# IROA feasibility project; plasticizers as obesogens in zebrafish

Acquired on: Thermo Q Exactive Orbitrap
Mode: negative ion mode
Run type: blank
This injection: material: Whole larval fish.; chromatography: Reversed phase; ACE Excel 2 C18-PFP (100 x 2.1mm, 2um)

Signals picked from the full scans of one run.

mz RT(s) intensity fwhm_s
198.894 380 1.5e4 3
92.025 381 8.2e4 1
78.958 381 1.7e4 5
187.035 381 4.0e4 54
89.075 381 5.8e4 2
88.899 381 4.6e4 2
88.901 382 5.5e4 1
99.019 382 7.4e4 5
171.041 382 5.4e4 65
101.007 382 2.7e4 52
92.025 382 9.2e4 1
92.007 382 6.2e4 56
219.893 384 1.4e4 2
198.936 384 9.3e4 404
136.932 384 1.9e4 10
127.999 384 1.7e4 1
127.999 386 1.6e4 1
219.893 386 1.7e4 2
91.030 386 1.3e4 2
261.951 387 1.4e4 3
127.998 387 1.4e4 1
119.025 387 1.6e4 2
92.025 388 9.8e4 1
173.046 388 1.3e5 3
112.989 388 1.8e4 6
89.075 389 6.0e4 1
86.024 389 4.8e4 79
92.025 389 9.6e4 1
88.901 389 3.3e4 2
157.025 390 6.3e4 77
74.024 390 2.1e4 73
219.893 390 1.5e4 4
92.025 391 9.5e4 1
144.030 391 4.6e4 69
115.015 391 2.9e4 52
217.111 391 3.3e4 2
200.084 391 1.6e4 2
178.977 392 2.0e4 93
127.999 392 1.7e4 6
142.015 392 4.0e4 58
114.990 392 1.6e4 15
75.008 393 1.1e5 91
114.019 393 1.1e5 87
89.075 393 3.0e4 3
199.981 393 3.0e4 58
87.008 393 6.7e4 107
88.901 393 1.9e4 2
131.035 395 1.4e4 3
92.025 395 9.0e4 2
92.007 395 5.8e4 3
169.026 395 4.9e4 57
261.951 395 1.5e4 3
89.024 395 2.9e4 37
242.042 395 2.5e4 41
269.855 395 1.5e4 3
146.046 396 1.7e4 47
246.944 396 1.5e4 7
259.876 396 1.5e4 2
92.025 396 9.4e4 1
88.901 397 2.1e4 1
85.012 397 1.3e4 2
186.052 397 1.3e4 19
89.024 397 2.3e4 4
92.025 397 1.1e5 2
99.019 398 9.3e4 14
92.007 398 6.6e4 2
244.130 398 1.5e4 2
92.025 399 8.8e4 1
96.009 399 5.3e4 44
89.075 399 4.6e4 2
88.901 399 2.1e4 3
199.007 399 1.8e4 3
226.047 399 1.8e4 13
90.009 399 1.4e4 1
92.007 399 6.2e4 1
88.899 400 4.6e4 2
222.096 401 7.8e4 2
229.111 401 1.7e4 2
201.051 401 1.3e4 7
88.965 401 5.2e4 4
92.007 401 5.7e4 2
97.040 401 4.7e4 29
298.102 401 1.7e4 2
92.025 402 9.6e4 2
105.019 402 1.9e4 13
99.019 402 9.1e4 10
92.007 402 6.7e4 7
100.040 402 2.5e4 69
89.010 403 4.7e4 13
89.075 403 3.9e4 1
88.899 403 3.9e4 3
242.114 403 3.2e4 2
234.096 403 1.6e4 2
88.901 403 2.3e4 2
109.004 403 2.0e4 61
185.057 403 1.4e4 34
92.025 404 9.8e4 3
187.061 404 3.2e4 3
183.041 404 1.9e4 40
137.036 405 7.2e4 83
